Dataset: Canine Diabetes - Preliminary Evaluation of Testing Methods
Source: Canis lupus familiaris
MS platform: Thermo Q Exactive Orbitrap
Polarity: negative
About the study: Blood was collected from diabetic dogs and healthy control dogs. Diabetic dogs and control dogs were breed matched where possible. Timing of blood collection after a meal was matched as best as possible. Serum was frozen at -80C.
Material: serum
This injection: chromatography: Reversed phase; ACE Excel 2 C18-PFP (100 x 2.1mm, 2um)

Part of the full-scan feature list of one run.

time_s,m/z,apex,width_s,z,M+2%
492,237.1244,8.5e4,2,-,-
493,154.9742,8.2e4,134,-,-
493,242.0128,2.0e5,3,1,-
494,352.1612,7.9e4,3,-,-
494,318.0280,1.3e5,2,-,-
494,308.0727,4.8e5,3,1,-
494,370.0430,2.1e5,3,-,-
494,429.1553,1.9e5,2,1,-
494,284.0750,1.3e5,2,-,-
494,435.1721,1.2e5,2,1,-
494,292.0272,1.2e5,3,-,-
494,128.1084,1.1e5,2,-,-
494,72.0080,8.3e4,2,-,-
494,297.9703,3.3e5,2,1,52
494,270.0745,1.6e5,2,-,-
494,257.0752,1.1e5,2,-,-
494,407.0893,4.8e5,2,1,-
494,164.8362,3.0e5,5,-,-
494,79.9565,2.3e5,2,-,-
494,232.1169,2.0e5,2,1,-
495,273.0075,2.4e5,3,1,-
495,210.9941,1.0e5,4,-,-
495,446.9940,2.2e5,2,1,12
495,145.0868,1.1e5,2,-,-
495,180.0297,8.0e4,2,-,-
495,269.9609,2.6e5,3,1,34
495,261.1241,2.0e5,2,1,-
495,306.1015,3.8e5,2,1,6
495,79.9566,2.4e5,2,-,-
495,341.9599,2.2e5,3,1,-
495,347.9769,1.8e5,3,1,-
495,296.9798,8.8e4,3,-,-
496,188.0931,1.7e5,2,-,-
496,322.0244,2.3e5,2,1,-
496,74.0239,1.7e5,2,-,-
496,250.0252,1.7e5,2,1,36
496,228.0432,1.5e5,2,1,34
496,328.0412,1.0e5,2,-,-
497,230.9968,1.3e5,3,1,-
497,250.0720,5.1e5,2,1,-
498,230.1032,2.6e5,2,1,-
498,371.1345,8.4e4,2,1,-
499,332.1253,9.8e4,2,1,-
499,88.0036,1.8e5,14,-,-
499,171.0664,8.5e4,3,-,-
499,185.0279,1.5e5,4,1,-
499,240.9812,1.0e5,3,1,-
500,247.1186,2.3e5,2,1,-
500,202.1085,4.1e5,2,1,-
501,245.0123,1.6e5,3,1,-
501,213.9638,1.6e5,3,1,9
501,203.0019,8.3e4,3,-,-
502,184.0977,1.3e5,2,1,-
502,380.1748,8.5e4,2,1,-
502,201.0879,8.0e4,2,-,-
502,308.1172,4.6e5,2,1,5
502,92.0250,1.3e5,12,-,-
503,304.9139,1.4e5,104,-,-
504,292.1224,1.0e5,2,1,-
504,102.9566,5.1e5,16,-,-
504,236.0928,9.1e4,2,1,-
504,186.0772,8.1e4,7,-,-
505,203.0827,9.4e4,3,-,-
506,202.1085,6.2e5,2,1,-
506,164.0718,1.5e5,2,1,-
506,217.1080,8.5e4,2,-,-
506,207.0774,2.4e5,2,1,-
506,243.9742,1.3e5,3,1,11
507,190.0510,1.7e5,2,1,-
507,272.0574,3.2e5,2,1,4
507,347.1346,9.5e4,2,1,-
507,75.0267,9.1e4,2,-,-
507,334.0277,8.3e4,2,1,-
508,314.8829,2.2e5,4,1,-
508,230.0127,1.1e5,3,1,-
508,129.9758,9.3e4,14,-,-
509,268.0649,2.7e5,3,1,4
509,233.0430,4.7e5,2,1,1
509,223.0143,1.2e5,2,-,-
509,295.0132,1.1e5,2,-,-
509,186.1136,9.4e4,2,-,-
510,201.0881,2.1e5,2,1,33
510,172.0980,2.0e5,3,1,-
511,114.0195,4.9e5,2,1,-
511,509.1358,8.8e4,2,1,-
511,115.0035,6.8e5,2,1,-
511,316.0348,5.5e5,2,1,-
511,164.8361,5.5e5,2,1,10
511,487.1546,5.2e5,2,1,5
511,290.0411,4.2e5,2,1,34
511,322.0518,4.1e5,2,1,-
511,384.0225,2.0e5,2,1,-
511,257.9341,1.6e5,2,-,-
511,362.0406,1.5e5,2,1,-
511,71.0131,1.4e5,2,-,-
511,312.0234,8.5e4,3,-,-
511,157.0870,2.1e5,2,1,-
511,158.8468,1.4e5,2,-,-
511,309.1008,1.1e5,3,-,-
511,203.0019,7.6e4,4,-,-
